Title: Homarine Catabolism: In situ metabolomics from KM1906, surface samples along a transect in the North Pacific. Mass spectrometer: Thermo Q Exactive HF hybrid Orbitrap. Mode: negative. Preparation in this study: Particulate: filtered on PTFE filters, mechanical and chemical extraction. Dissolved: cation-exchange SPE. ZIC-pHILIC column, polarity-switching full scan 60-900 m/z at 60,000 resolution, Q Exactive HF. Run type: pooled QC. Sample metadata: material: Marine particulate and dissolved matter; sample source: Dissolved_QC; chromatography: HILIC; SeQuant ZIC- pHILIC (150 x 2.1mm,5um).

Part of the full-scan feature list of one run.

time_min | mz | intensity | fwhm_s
12.36 | 151.039 | 5.6e4 | 25
12.37 | 85.028 | 1.5e5 | 44
12.37 | 196.903 | 7.5e4 | 8
12.37 | 195.939 | 7.2e4 | 121
12.37 | 335.903 | 6.2e4 | 14
12.37 | 187.045 | 5.2e4 | 5
12.37 | 144.056 | 5.1e4 | 10
12.37 | 406.903 | 4.3e4 | 7
12.39 | 105.935 | 2.3e5 | 165
12.39 | 192.998 | 1.6e5 | 14
12.39 | 232.991 | 7.7e4 | 12
12.40 | 415.125 | 7.0e4 | 16
12.42 | 175.024 | 5.2e4 | 17
12.43 | 525.173 | 1.2e5 | 10
12.43 | 172.019 | 9.3e4 | 9
12.43 | 459.114 | 7.1e4 | 16
12.43 | 351.143 | 6.5e4 | 8
12.43 | 283.630 | 5.5e4 | 45
12.43 | 189.040 | 4.9e4 | 20
12.45 | 182.009 | 1.7e5 | 20
12.45 | 389.126 | 9.4e4 | 15
12.45 | 126.904 | 7.9e4 | 19
12.47 | 170.009 | 1.8e5 | 13
12.47 | 355.154 | 1.5e5 | 13
12.47 | 94.029 | 1.2e5 | 20
12.47 | 159.067 | 8.2e4 | 18
12.47 | 227.058 | 4.2e4 | 6
12.48 | 143.034 | 5.3e4 | 20
12.48 | 110.939 | 5.1e4 | 50
12.48 | 281.249 | 4.6e4 | 15
12.50 | 481.096 | 1.9e5 | 15
12.50 | 138.019 | 1.8e5 | 23
12.50 | 539.095 | 1.1e5 | 18
12.50 | 145.013 | 1.0e5 | 14
12.50 | 707.306 | 8.0e4 | 6
12.50 | 173.082 | 5.6e4 | 11
12.50 | 93.008 | 4.3e4 | 13
12.50 | 155.058 | 3.9e4 | 8
12.51 | 473.083 | 9.8e4 | 18
12.51 | 374.128 | 9.2e4 | 18
